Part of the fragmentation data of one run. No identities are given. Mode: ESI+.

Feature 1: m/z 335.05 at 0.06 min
207.1212; 43
215.1706; 36
220.0937; 33
242.2446; 31
261.2633; 52
262.2210; 51
274.9316; 102
279.0690; 41
289.0923; 111
291.0794; 65
299.3273; 27
303.2863; 179
304.3042; 72
305.9997; 986
307.0870; 1000
316.0893; 104
317.0865; 360
319.9321; 837

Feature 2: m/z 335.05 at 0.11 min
215.2239; 26
233.0695; 25
234.0943; 36
237.1202; 34
261.2238; 39
273.1151; 25
275.0086; 55
279.1979; 34
289.1104; 68
291.0557; 49
303.1245; 166
304.0542; 72
306.0311; 1000
307.0273; 977
316.3657; 128
317.1607; 382
318.1411; 52
319.9825; 773

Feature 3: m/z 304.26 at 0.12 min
121.9640; 438
175.1057; 86
191.0929; 66
212.1968; 339
224.0723; 66
242.1604; 65
244.1553; 109
245.1694; 215
256.3024; 1000
258.1421; 109
260.1423; 107
262.1830; 76
272.2508; 67
276.0587; 77
285.3091; 247
286.1592; 751
287.0705; 342
295.3192; 92

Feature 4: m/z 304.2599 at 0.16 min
122.0447; 312
159.9405; 61
175.0250; 57
204.1634; 59
212.2047; 334
229.1057; 82
242.0586; 60
244.1291; 94
245.0977; 95
256.2133; 1000
257.2353; 55
258.1777; 141
262.0786; 55
272.1589; 59
276.1311; 57
286.1528; 868
287.2042; 278
294.7452; 234

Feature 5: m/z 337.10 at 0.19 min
175.1001; 57
182.0363; 1000
194.1697; 62
196.1130; 713
206.1097; 190
208.1846; 65
217.0015; 54
220.0541; 98
221.0353; 100
276.9767; 80
291.1258; 177
301.1917; 76
305.1689; 177
308.0732; 65
309.0507; 59
318.2119; 284
319.1399; 562
320.0816; 199

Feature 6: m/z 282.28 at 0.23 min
94.9507; 35
135.0786; 53
137.0981; 36
141.9772; 41
149.0032; 61
151.1204; 39
156.0387; 37
163.0221; 63
170.0709; 41
177.0626; 49
184.1856; 41
191.0991; 41
198.1173; 37
200.9855; 38
212.2019; 44
247.1813; 778
250.1387; 148
265.1753; 1000

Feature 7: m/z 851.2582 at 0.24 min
347.0803; 104
365.1700; 52
467.2266; 31
509.1439; 494
510.2367; 59
527.1473; 439
528.1896; 50
629.1675; 48
671.1713; 766
672.2324; 131
689.1537; 1000
690.2207; 151
731.1588; 68
761.1044; 27
791.1798; 926
792.1449; 214
833.1317; 160
834.1959; 30

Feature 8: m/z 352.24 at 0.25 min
194.1301; 126
210.1064; 168
211.0316; 111
228.1824; 234
270.2090; 128
278.1565; 240
281.1207; 119
282.1179; 1000
303.1536; 116
305.1923; 604
306.1838; 409
319.1200; 214
320.1284; 191
323.1098; 266
324.1560; 193
333.1772; 488
334.1201; 916
335.2315; 483

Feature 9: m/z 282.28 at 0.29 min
94.9739; 37
135.0503; 47
141.9942; 37
149.0217; 71
151.0453; 36
156.1487; 42
163.0522; 66
170.0581; 40
177.0561; 57
184.0014; 50
191.0675; 42
198.1155; 49
201.0743; 51
212.1337; 47
247.1670; 778
250.1909; 137
264.3172; 56
265.1814; 1000

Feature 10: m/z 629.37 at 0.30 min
409.2803; 133
467.1688; 252
507.0749; 186
509.1773; 253
513.2220; 359
531.2538; 166
568.3702; 117
569.1456; 412
582.5659; 148
584.3788; 258
592.3115; 163
596.1747; 211
597.3687; 165
601.1493; 120
610.3253; 1000
611.1755; 784
612.1672; 124
619.5159; 197

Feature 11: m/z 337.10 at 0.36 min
175.0592; 67
181.9688; 1000
194.0224; 94
195.9958; 668
206.1036; 152
220.1206; 80
221.0549; 75
277.1234; 88
291.2178; 129
293.1944; 51
301.2425; 101
304.2665; 65
305.2664; 187
307.1253; 49
309.0256; 75
318.2921; 237
319.1462; 547
320.1271; 151

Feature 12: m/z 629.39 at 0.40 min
467.1842; 260
498.8722; 151
507.2065; 258
509.1877; 303
513.2272; 384
531.3663; 145
568.5681; 147
569.2147; 531
570.3366; 169
582.1115; 132
583.2235; 128
584.3383; 233
592.4362; 129
596.3080; 160
610.2774; 1000
611.2253; 695
612.3131; 162
619.4272; 203

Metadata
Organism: Aspergillus flavus
Instrument: LTQ FT
Preparation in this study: Cultures grown alone or side-by-side on agar medium; extracted with butanol or ACN:H2O (one with DMF:H2O:TFA); LTQ FT mass spectrometry.
Sample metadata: treatment: monoculture (grown alone); extract: acetonitrile:water
Study: Peanut Pathogen Interactions
